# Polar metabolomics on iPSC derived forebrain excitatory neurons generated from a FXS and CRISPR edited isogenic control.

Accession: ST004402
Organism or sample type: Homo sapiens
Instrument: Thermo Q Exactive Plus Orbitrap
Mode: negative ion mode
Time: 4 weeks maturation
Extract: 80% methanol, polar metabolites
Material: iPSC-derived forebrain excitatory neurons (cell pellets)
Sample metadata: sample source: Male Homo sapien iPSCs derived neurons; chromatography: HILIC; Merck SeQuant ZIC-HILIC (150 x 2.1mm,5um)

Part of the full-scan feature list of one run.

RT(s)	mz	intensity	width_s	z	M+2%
89	146.046	9.5e4	29	-	-
89	139.014	7.6e4	95	-	-
89	217.084	7.4e4	26	-	-
89	186.067	7.3e4	19	-	-
89	174.030	7.2e4	23	-	-
89	206.068	7.1e4	95	-	-
89	192.088	7.1e4	25	-	-
89	124.014	6.6e4	48	-	-
89	110.071	5.9e4	39	-	-
89	208.062	5.9e4	7	-	-
89	120.032	5.6e4	34	-	-
89	175.098	5.5e4	49	-	-
89	195.052	5.4e4	17	-	-
89	108.027	5.3e4	7	-	-
89	179.093	5.2e4	25	-	-
89	190.081	5.2e4	25	-	-
89	198.041	4.8e4	13	-	-
89	173.065	4.6e4	31	-	-
89	174.049	4.4e4	7	-	-
89	125.054	4.4e4	26	-	-
89	205.109	4.3e4	7	-	-
89	144.043	4.3e4	7	-	-
89	211.081	4.3e4	12	-	-
89	166.025	4.1e4	9	-	-
89	268.132	3.8e4	4	-	-
89	211.062	3.7e4	9	-	-
89	188.065	3.6e4	7	-	-
91	176.065	8.8e4	32	-	-
91	124.059	6.3e4	22	-	-
91	188.046	5.7e4	20	-	-
91	126.055	5.2e4	41	-	-
91	194.056	5.0e4	9	-	-
91	151.014	4.4e4	10	-	-
91	232.120	3.4e4	7	-	-
91	284.090	3.2e4	4	-	-
92	113.023	3.4e4	6	-	-
95	172.957	6.9e4	41	-	-
95	83.032	6.6e4	45	-	-
95	166.017	5.7e4	17	-	-
95	143.070	4.6e4	13	-	-
